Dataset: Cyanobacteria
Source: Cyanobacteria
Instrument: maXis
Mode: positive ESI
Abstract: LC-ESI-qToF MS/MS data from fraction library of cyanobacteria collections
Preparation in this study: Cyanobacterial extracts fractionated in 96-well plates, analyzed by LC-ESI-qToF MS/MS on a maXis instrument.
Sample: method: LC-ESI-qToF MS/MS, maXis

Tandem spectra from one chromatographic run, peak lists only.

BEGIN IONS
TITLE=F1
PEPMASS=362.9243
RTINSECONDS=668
90.9799 5
111.9304 6
129.0644 7
158.9643 48
187.0898 6
226.9520 100
227.9601 5
228.9637 8
244.2677 7
250.8819 6
265.0911 5
282.8696 5
287.9234 7
291.1239 7
296.0588 6
298.0244 5
313.1835 5
337.8023 6
343.2198 6
360.2482 16
360.3322 6
361.2398 11
361.3217 4
END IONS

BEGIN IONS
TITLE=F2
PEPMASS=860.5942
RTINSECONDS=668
158.9663 12
196.1707 6
226.9524 11
237.0795 6
246.1191 6
246.1472 16
284.9086 5
321.2839 5
349.0521 5
434.2612 6
438.5064 14
439.5012 10
441.2976 100
442.3013 50
442.7011 6
443.3083 15
445.3560 6
450.1405 6
455.3412 5
465.2827 16
466.2841 7
486.8388 6
489.4274 6
523.3146 6
550.7729 6
583.8843 6
593.3922 7
632.3859 12
692.7424 5
692.7947 9
719.4708 13
816.2192 6
857.6300 6
858.6419 9
859.0432 8
860.5946 34
END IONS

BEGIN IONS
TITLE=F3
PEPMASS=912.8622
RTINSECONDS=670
121.0807 7
158.9660 7
164.8531 9
178.0964 10
212.2057 7
226.9528 28
236.1393 7
242.9317 8
267.0388 7
284.9890 7
292.9842 8
336.9392 7
362.9230 13
404.9262 8
414.9323 9
430.9087 7
441.2946 8
470.5087 7
479.6887 8
494.5658 100
495.5644 50
495.7499 7
496.5657 12
498.9048 9
503.2053 7
505.7759 9
517.2451 7
561.2241 7
623.5007 7
628.4607 7
632.3915 13
639.3200 8
669.1825 8
738.2243 8
800.8075 7
909.5434 11
END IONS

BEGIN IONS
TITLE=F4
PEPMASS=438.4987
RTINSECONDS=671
135.1136 3
158.9589 3
185.8843 2
186.8843 3
226.9431 5
234.1752 3
242.2881 3
260.0706 3
272.9829 3
273.3317 3
307.1415 3
320.8678 8
322.9998 3
323.1215 3
324.9092 3
359.4034 3
360.7517 2
373.2966 2
377.1096 3
401.2193 2
403.0673 2
419.1446 2
422.9060 3
434.3948 2
434.9135 3
435.3402 7
436.2670 2
436.3504 13
438.4985 100
END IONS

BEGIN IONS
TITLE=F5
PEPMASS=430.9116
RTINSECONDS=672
75.0844 5
90.9965 6
115.1258 6
158.9655 24
184.8875 5
202.9430 5
210.0474 5
226.9515 100
227.9522 5
228.9602 7
236.9037 7
285.1257 6
294.9413 15
295.9443 9
304.1602 6
314.0703 5
318.8773 8
320.8580 9
361.2671 6
362.9363 12
364.0037 5
383.3281 5
395.0685 6
428.2301 9
429.3199 5
429.3616 6
END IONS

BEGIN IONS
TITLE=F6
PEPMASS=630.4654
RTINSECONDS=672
45.0152 4
57.9046 4
90.9756 3
100.1113 3
158.9636 12
196.0917 3
220.9391 4
224.1616 9
226.9519 17
239.0863 16
246.1476 3
294.9350 7
326.2066 3
330.2562 3
349.2698 3
352.7902 3
354.2695 8
357.6895 3
358.2318 5
362.9268 6
366.1920 6
374.2305 8
375.2346 3
376.2432 100
377.2459 31
378.2570 7
418.2457 3
421.9950 4
429.0569 3
430.9108 4
493.2815 6
498.8948 4
530.5280 3
627.4459 5
627.4807 4
630.4629 28
END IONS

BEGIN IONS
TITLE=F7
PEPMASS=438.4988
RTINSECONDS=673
207.9555 4
212.2310 4
214.2512 5
243.2939 5
252.8740 5
254.7703 4
301.1722 4
303.1474 3
306.8843 4
315.1526 6
322.2499 4
326.8864 5
342.2159 4
360.4201 6
363.3242 4
371.1702 6
375.2499 3
375.3177 3
379.2589 4
406.7211 4
422.8376 5
435.3404 3
436.3347 7
436.4478 3
438.5002 100
END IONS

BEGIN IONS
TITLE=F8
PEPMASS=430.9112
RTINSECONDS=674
66.9740 8
106.8883 6
152.1119 7
158.2057 7
158.9660 28
159.9706 7
167.0045 7
184.8889 9
196.9018 7
199.1229 7
226.8430 7
226.9513 100
227.9571 6
228.8801 7
228.9597 7
261.0815 7
293.2401 8
294.9439 8
311.3125 6
320.8596 6
362.9202 7
364.9212 8
368.2520 7
392.2272 6
395.7671 8
428.2267 8
428.3500 6
429.2570 6
429.3125 13
END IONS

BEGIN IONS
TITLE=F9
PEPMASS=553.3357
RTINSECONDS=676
100.9677 5
183.1357 5
226.9519 5
235.0514 5
245.9249 6
254.2895 7
255.2827 6
256.3141 5
283.3245 5
285.7721 5
309.1102 5
316.3221 5
338.3762 6
349.2708 5
350.2460 6
362.9194 6
385.1512 6
409.3516 5
418.8780 7
438.8848 5
441.2176 13
441.2994 7
442.2251 6
463.5442 7
485.2054 6
492.5548 5
494.5668 5
497.0469 4
497.2763 100
497.5562 5
498.2811 65
499.2822 8
534.5485 5
550.6251 14
551.3286 6
551.6158 8
END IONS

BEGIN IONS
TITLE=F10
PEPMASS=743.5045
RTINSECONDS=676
158.9648 8
197.1025 10
226.9516 22
260.8976 9
261.2095 12
262.2110 9
299.9890 9
311.2555 10
320.8624 9
347.2390 8
364.2856 10
379.2456 9
404.9178 8
408.8121 9
420.2723 8
422.2899 8
435.2438 13
441.3025 10
442.8844 9
459.3755 13
459.9376 8
474.9348 8
494.5491 8
586.6711 10
604.4633 9
604.8744 8
631.3873 16
676.8548 8
678.6114 8
708.9382 8
713.8914 9
725.4836 8
729.6229 8
739.5111 11
741.5098 9
743.5081 100
END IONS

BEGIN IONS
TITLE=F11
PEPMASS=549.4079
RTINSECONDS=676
103.0928 9
130.1586 8
158.9617 8
193.0118 19
230.9256 10
247.1344 11
274.0872 8
281.2210 9
282.1698 7
286.0110 12
305.1367 18
307.1152 8
336.2523 7
363.1691 11
374.1759 9
376.2888 9
419.2243 8
441.2095 17
465.9128 8
476.3026 9
489.4066 7
494.8767 13
497.2790 100
507.2446 8
507.3059 8
508.3929 10
508.5408 18
521.3682 9
545.2781 8
546.3833 13
547.3018 9
547.3456 13
547.4203 11
547.4760 14
547.8421 8
549.4033 19
END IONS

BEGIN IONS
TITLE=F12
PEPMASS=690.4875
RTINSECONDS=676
330.2404 10
374.2303 30
375.2343 10
434.2523 100
435.2554 25
436.2580 5
690.4914 47
END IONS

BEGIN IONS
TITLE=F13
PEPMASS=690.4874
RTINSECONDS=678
330.2430 7
374.2317 23
375.2346 4
434.2548 100
435.2573 23
436.2585 4
690.4956 51
END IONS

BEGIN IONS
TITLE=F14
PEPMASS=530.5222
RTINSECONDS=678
123.0318 5
158.9671 5
199.1489 5
226.9545 56
227.9547 4
347.3597 5
352.8081 4
362.9367 6
402.4208 5
421.2506 5
430.9088 4
469.8161 5
473.4081 5
474.4047 5
491.3967 4
521.1246 3
528.5532 7
528.6730 4
530.5278 100
END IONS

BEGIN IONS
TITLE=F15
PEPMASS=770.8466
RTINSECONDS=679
63.0365 7
158.9624 20
226.9535 100
227.9569 7
228.9652 8
234.1778 9
276.1853 9
294.9274 9
296.9064 8
298.9643 8
346.2308 8
347.2543 7
355.2349 8
361.2474 8
361.7281 7
362.9294 31
370.1502 7
376.2387 9
384.1580 9
388.8576 8
392.2641 8
403.2797 7
404.3676 8
430.9187 65
431.9142 15
433.9270 9
498.9031 36
499.9087 7
518.2732 9
528.1056 8
566.8876 26
634.8805 20
640.7431 10
690.7714 8
702.8425 10
767.5411 8
END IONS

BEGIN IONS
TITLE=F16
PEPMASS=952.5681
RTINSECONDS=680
97.0154 10
158.9695 34
174.9445 10
193.1217 12
224.1590 11
226.9515 52
227.9512 17
235.1924 12
239.0819 10
256.9589 12
267.0815 10
269.9615 12
360.2532 24
360.3162 10
361.2386 20
376.2434 21
380.9489 10
388.8681 12
438.4983 11
441.2981 21
443.2929 11
520.5881 10
524.8065 10
536.6075 11
537.5130 12
538.6118 12
582.3772 10
597.3095 37
598.0177 12
599.4739 10
615.3104 45
616.3278 20
632.3935 10
646.8467 11
719.9047 10
952.5812 100
END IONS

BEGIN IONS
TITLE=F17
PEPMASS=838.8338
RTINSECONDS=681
137.0877 8
158.9654 15
196.1418 10
205.0807 10
211.1998 10
226.8957 8
226.9506 100
227.9628 10
242.2982 9
253.8782 8
279.9799 10
291.1869 19
294.9442 23
345.1381 9
362.9223 13
363.1837 10
430.9140 24
442.2950 8
465.2113 8
525.8482 10
542.7973 8
563.4164 8
566.8879 35
568.8817 8
579.8002 9
632.9417 9
634.8722 12
635.9097 8
669.1744 8
702.8610 30
703.5565 9
706.6352 11
706.6854 10
752.4852 8
794.5978 8
835.6633 9
END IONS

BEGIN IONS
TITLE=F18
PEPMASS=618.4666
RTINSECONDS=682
110.0929 5
140.1041 6
149.1310 5
158.1172 5
158.9669 6
179.0826 5
181.9440 5
216.9281 7
220.1677 5
226.9548 11
226.9858 4
239.0931 5
249.2064 6
305.8984 7
345.2050 5
352.1798 7
358.7595 5
360.2503 8
362.2231 6
365.1557 5
366.1584 6
376.2437 100
377.2448 33
377.3195 5
378.2454 16
379.2590 5
466.4661 5
472.3568 8
557.4378 5
572.4673 6
582.4878 5
600.3535 6
615.3744 5
616.4821 11
616.5767 5
618.4715 28
END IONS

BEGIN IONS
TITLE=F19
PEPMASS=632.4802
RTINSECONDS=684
59.9200 4
90.9572 4
122.0949 4
156.9515 4
158.1207 4
158.9647 15
196.1625 4
200.9529 4
224.1657 4
225.1720 6
226.9528 63
227.9026 5
227.9578 8
234.1071 5
234.1846 15
237.0797 4
239.0928 6
294.9413 6
301.1978 4
310.2846 4
326.8839 4
362.9261 27
363.9386 8
364.2146 4
366.1880 23
376.2503 36
377.2435 10
377.2867 4
421.2847 5
430.9118 36
431.9109 8
498.9005 22
597.0839 4
629.8998 4
630.4628 8
632.4852 100
END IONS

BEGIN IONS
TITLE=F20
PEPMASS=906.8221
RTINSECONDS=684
155.1415 8
158.9682 19
226.9519 100
227.9554 9
294.9385 10
337.1737 10
338.2674 9
360.1804 12
362.9269 37
430.9137 18
464.5147 9
471.1920 8
493.4375 9
494.5716 22
495.3344 9
498.9013 14
530.5266 10
538.2704 8
547.2845 10
566.8875 20
575.2526 11
614.1686 8
634.8765 34
702.6849 8
702.8621 26
712.9739 11
770.8493 32
837.6665 12
838.8298 9
838.9227 11
845.5250 10
871.6879 8
888.5580 9
903.5659 33
903.6920 12
904.5802 12
END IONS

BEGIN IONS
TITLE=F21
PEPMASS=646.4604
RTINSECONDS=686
110.0999 9
136.1094 9
138.0916 8
147.0418 8
156.1035 16
158.9631 8
178.0785 7
198.1192 8
216.1198 15
226.9556 21
227.0205 8
235.1228 8
319.1514 8
336.2554 17
360.2566 8
364.2191 15
376.2458 16
377.2661 8
379.9249 8
392.2454 16
400.3349 8
418.2567 38
419.2610 24
436.2723 8
447.4431 9
448.3951 10
510.8983 8
511.8480 8
627.5554 10
632.4713 8
642.9108 10
643.5379 14
644.4936 18
644.5668 9
644.8988 9
646.4696 100
END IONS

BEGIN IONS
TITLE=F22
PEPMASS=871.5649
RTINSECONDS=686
158.9640 16
226.9527 99
228.9587 12
259.9190 12
338.1725 12
362.9263 53
369.2769 13
370.2835 15
428.4086 11
430.9115 60
431.9216 12
441.2969 12
452.5166 15
492.2353 11
494.5626 13
498.9020 16
514.9547 12
533.2571 25
534.2552 13
566.8873 51
567.8860 16
592.2677 62
593.2761 100
594.2790 54
595.2842 14
619.3759 12
632.3895 27
634.8856 19
702.8606 28
734.5913 12
760.7601 11
823.7269 12
825.0585 11
867.5527 15
867.6568 17
869.5732 18
END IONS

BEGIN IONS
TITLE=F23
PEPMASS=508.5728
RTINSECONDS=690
127.0331 5
218.2595 4
226.9521 6
242.2881 5
256.2662 19
284.2922 5
284.3350 6
285.3091 5
302.1868 5
326.9246 4
336.9219 5
341.3792 4
371.1445 4
428.9362 5
441.2951 9
443.2929 4
467.0195 7
469.3190 4
473.4203 4
475.2930 4
497.9342 5
505.4359 7
506.3371 5
506.4030 5
506.5261 4
506.5762 5
508.5774 100
END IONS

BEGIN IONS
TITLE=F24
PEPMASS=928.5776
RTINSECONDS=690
158.9610 8
194.9659 10
218.9216 9
220.1322 12
226.9510 16
250.1075 11
264.1575 10
318.8667 11
365.2413 8
379.1801 9
386.7247 10
401.9211 9
409.2589 11
430.8991 8
434.2413 9
438.5033 8
469.3452 11
488.7872 9
505.2852 12
507.9777 9
508.5862 12
517.5236 8
602.8862 10
632.3878 100
633.3925 47
634.4013 24
684.5901 8
686.7427 10
754.4413 8
787.8483 10
815.5840 8
860.5997 41
861.6030 43
861.7097 11
862.6148 21
925.6089 16
END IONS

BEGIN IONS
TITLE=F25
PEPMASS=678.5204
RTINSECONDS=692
71.0932 8
132.9880 6
140.9539 7
158.9619 12
200.9572 7
226.9507 14
239.1503 6
252.1896 13
253.8739 8
256.9563 7
311.0114 6
311.2900 7
334.2023 6
337.1671 6
341.2618 8
365.1998 9
376.2636 8
377.2582 7
401.3590 8
422.2899 100
423.2917 29
424.2972 8
437.4913 6
441.3005 6
452.8739 6
460.3424 7
472.7886 6
478.1443 7
540.8142 7
545.1415 7
608.8884 6
616.4558 8
675.4583 6
675.5034 7
675.5576 9
676.4671 12
END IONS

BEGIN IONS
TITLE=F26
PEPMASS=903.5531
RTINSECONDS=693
158.9590 8
161.9356 9
226.9545 100
290.2187 8
329.2575 8
357.1730 8
362.9248 45
376.2390 27
377.2487 10
387.9668 9
430.9129 16
435.2710 8
460.2271 12
491.4007 10
502.8725 8
525.3917 8
566.8966 11
595.9329 8
611.4254 11
618.3896 11
623.2759 10
634.8763 10
668.9432 9
702.8600 26
706.6384 8
770.8453 10
810.8113 8
838.8314 9
838.8679 8
845.5903 8
851.8005 8
900.6638 8
901.5808 12
901.6971 10
901.7544 10
903.5659 10
END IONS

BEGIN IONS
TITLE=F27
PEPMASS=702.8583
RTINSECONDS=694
158.9650 50
162.0544 11
206.1353 11
226.9522 57
236.0940 9
249.1859 13
259.1301 10
263.1603 9
294.9438 10
304.2766 11
307.1931 10
330.2462 12
334.2118 16
349.0563 9
351.2276 9
362.9261 27
366.1980 13
374.2262 16
376.2492 49
377.2496 24
400.3083 9
423.2865 10
430.9141 100
434.2545 13
435.2512 13
436.2732 14
456.3532 11
498.9008 28
566.8936 26
568.0408 10
632.4866 52
633.4750 10
634.8679 10
698.9808 18
699.4885 14
700.7449 11
END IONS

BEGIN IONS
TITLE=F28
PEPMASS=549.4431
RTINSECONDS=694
64.9053 7
143.0885 8
148.1273 8
193.0067 8
205.0593 9
205.1608 13
207.7588 8
215.0163 8
216.9176 7
223.1680 7
226.9392 7
227.1851 9
254.2851 9
282.3213 8
305.1395 19
312.8741 8
336.2644 7
336.3015 8
382.9681 8
404.4018 9
406.3102 8
434.4048 7
465.4291 8
472.3740 7
486.4136 8
492.4373 7
501.7520 8
518.3159 7
518.4338 12
519.4540 9
527.0255 7
543.3298 7
546.3991 8
547.4367 11
547.8534 7
549.4477 100
END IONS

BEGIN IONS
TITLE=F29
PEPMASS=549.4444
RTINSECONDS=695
109.1017 3
112.1181 3
123.9495 2
196.1432 2
207.1139 4
221.1862 3
254.2893 3
259.0277 3
265.2180 4
270.1909 3
271.2618 3
305.1348 7
306.1162 3
323.1368 2
325.1635 2
379.2382 3
383.7946 3
391.3631 4
395.2571 3
419.3770 2
420.4006 3
441.3168 3
447.3417 5
475.4167 3
493.3788 3
497.2815 3
501.4313 3
508.5341 3
519.4376 3
546.3668 3
546.4318 3
547.3494 4
547.4191 8
547.4695 4
547.5123 3
549.4495 100
END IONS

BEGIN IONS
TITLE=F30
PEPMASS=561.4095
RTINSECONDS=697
140.1101 11
158.1167 17
212.2032 7
222.9181 7
226.9511 14
237.1103 7
263.1892 7
268.1790 8
282.2810 7
286.8507 7
288.1500 7
290.9645 8
293.1756 8
307.0673 7
320.8812 7
330.8624 7
338.2668 9
346.6543 8
360.2556 22
360.9249 9
361.2517 16
378.2035 7
441.3665 7
443.1539 11
487.1774 7
490.8703 8
501.3875 10
503.3983 7
506.5515 8
525.3541 9
528.1864 9
558.5601 52
559.3799 27
559.4671 27
559.5662 30
561.4098 100
END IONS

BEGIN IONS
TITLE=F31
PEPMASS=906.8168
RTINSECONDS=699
89.8763 7
108.9310 7
158.9613 10
159.9678 11
174.8073 7
226.9521 100
227.9606 8
242.9317 8
275.9955 8
294.9465 9
312.2927 8
315.1942 7
352.8064 8
360.2363 7
362.9274 33
383.0023 7
430.9120 24
434.9039 7
454.8481 8
460.2168 9
490.4320 9
494.5647 15
496.3351 9
514.9824 9
520.2273 7
539.1794 8
634.8723 15
659.5325 8
661.2934 11
702.8660 20
770.8550 15
771.0121 7
838.6640 8
838.8271 10
858.6541 8
902.6973 11
END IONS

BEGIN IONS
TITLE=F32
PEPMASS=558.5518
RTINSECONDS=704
216.9288 15
226.9463 23
252.9034 11
254.9492 14
256.2889 10
268.2958 11
284.8109 10
294.9396 9
301.2213 14
304.8629 13
322.1297 13
333.7172 16
357.1415 12
360.2552 11
362.9347 12
381.3136 11
404.2857 12
420.8861 11
422.9573 13
425.8816 10
493.1126 15
499.4484 10
501.3897 14
522.4601 12
530.2642 11
542.1877 13
555.1392 13
555.3549 12
555.4381 10
555.5331 10
556.5462 7
558.5554 100
END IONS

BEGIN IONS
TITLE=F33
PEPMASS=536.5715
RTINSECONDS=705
95.0825 10
182.1815 7
184.1696 7
197.1453 7
226.9476 8
254.2767 7
255.2870 8
256.2802 10
270.3181 8
273.1567 9
284.2970 15
284.3351 6
293.6806 8
298.2657 10
350.8066 8
354.3721 7
367.2412 8
375.3528 6
398.3737 8
399.3596 8
430.9255 8
441.3022 18
442.2960 11
462.5356 9
463.2978 8
471.8064 9
491.4004 7
499.2855 7
520.5801 7
533.8301 6
534.3925 8
534.4598 7
534.5676 13
534.8317 7
535.0505 6
536.5757 100
END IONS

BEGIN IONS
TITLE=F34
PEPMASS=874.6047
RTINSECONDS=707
147.1144 6
182.1174 6
226.9517 26
246.1116 8
250.1042 7
264.1290 8
347.2782 6
362.2356 6
362.2682 9
362.9241 6
376.2455 7
409.2551 6
431.9144 6
465.2757 6
476.3305 6
487.2838 6
498.9059 8
505.2844 6
533.2535 12
534.2543 13
568.9000 8
592.2697 8
593.2784 60
594.2809 29
595.2624 9
595.2981 7
618.3807 7
632.3876 100
632.6281 6
633.3934 33
634.3942 10
871.5797 30
871.6561 18
872.5789 27
872.6550 7
874.6132 35
END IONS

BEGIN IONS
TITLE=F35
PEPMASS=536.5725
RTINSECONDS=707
112.1226 7
154.0925 8
175.1531 11
226.9518 13
227.9514 6
231.2115 7
232.8912 8
254.2867 13
256.2647 6
265.9582 5
284.2917 8
285.3044 8
301.1745 7
323.7803 8
336.9263 8
340.3546 7
341.3575 7
362.9367 6
363.7926 9
368.3871 6
371.1658 6
441.2948 7
442.3135 7
456.0908 8
460.8214 7
470.5543 7
471.8066 12
504.8523 8
520.5881 4
533.3594 15
533.4243 8
533.8138 8
534.3836 6
536.5768 100
END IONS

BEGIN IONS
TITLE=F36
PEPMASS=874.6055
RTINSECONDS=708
158.9672 5
220.1782 4
224.1624 8
226.9530 22
246.1036 4
247.1146 6
263.1688 7
264.1567 7
352.8378 8
362.9326 5
376.2461 5
378.1871 7
430.9152 10
460.2229 6
487.2815 6
505.2862 9
533.2538 13
534.2551 5
567.9184 6
592.2703 17
593.2787 30
594.2763 18
594.7383 5
618.3799 5
632.3873 100
632.4739 6
632.5090 6
633.3919 31
634.3947 13
671.6125 4
794.8345 4
871.5760 19
872.5818 25
872.6487 8
872.6863 7
874.6104 28
END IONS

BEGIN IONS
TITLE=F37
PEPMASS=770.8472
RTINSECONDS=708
144.1024 9
146.1213 8
148.0839 12
158.9640 40
192.7822 10
206.1642 9
223.1386 7
224.9768 7
226.9521 100
235.1259 8
253.1958 8
261.9062 8
337.2475 8
348.1835 8
362.9231 20
363.9395 7
369.1244 7
376.2500 26
387.2537 9
430.9145 39
431.9217 12
498.2102 7
498.9063 50
500.9061 9
566.8919 43
569.3708 8
601.7535 9
632.4726 7
634.8635 18
659.3410 8
701.0886 10
702.8820 9
703.8740 8
704.6204 9
706.6014 12
727.8590 8
END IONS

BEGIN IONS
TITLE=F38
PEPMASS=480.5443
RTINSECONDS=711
149.0398 7
161.1337 8
226.9572 13
228.2307 6
242.2878 6
242.9854 10
252.8855 8
270.2926 9
277.2811 7
287.3133 9
351.2543 6
388.6611 7
410.4337 7
418.3793 7
441.2983 31
442.3087 10
443.3015 7
449.4326 6
477.3351 7
477.3808 5
478.3606 5
478.5374 6
480.5486 100
END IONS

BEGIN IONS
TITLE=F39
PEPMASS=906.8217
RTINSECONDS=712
158.9621 25
226.9519 100
227.9533 12
244.9035 8
283.2623 9
294.9426 16
301.1846 9
362.9283 34
376.2473 11
380.2743 9
395.2379 8
426.2162 8
430.9158 29
460.2209 10
461.2326 13
476.3920 9
491.4096 8
494.5623 21
498.9031 14
575.2658 9
576.2643 22
606.2882 9
634.8726 40
635.8721 8
636.9143 9
702.8742 23
703.8665 8
770.8529 35
771.8475 14
838.8419 11
845.7932 9
859.7370 11
903.5607 19
903.6833 12
903.7297 8
904.5802 23
END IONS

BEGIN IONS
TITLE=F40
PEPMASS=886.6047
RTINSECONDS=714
224.1645 4
226.9541 7
250.1080 3
264.1217 3
282.1713 3
360.1856 3
362.9279 3
391.2573 4
409.2713 8
410.2708 3
505.2895 5
607.2762 3
632.3872 100
633.3937 44
634.3929 13
635.3905 4
886.6115 33
END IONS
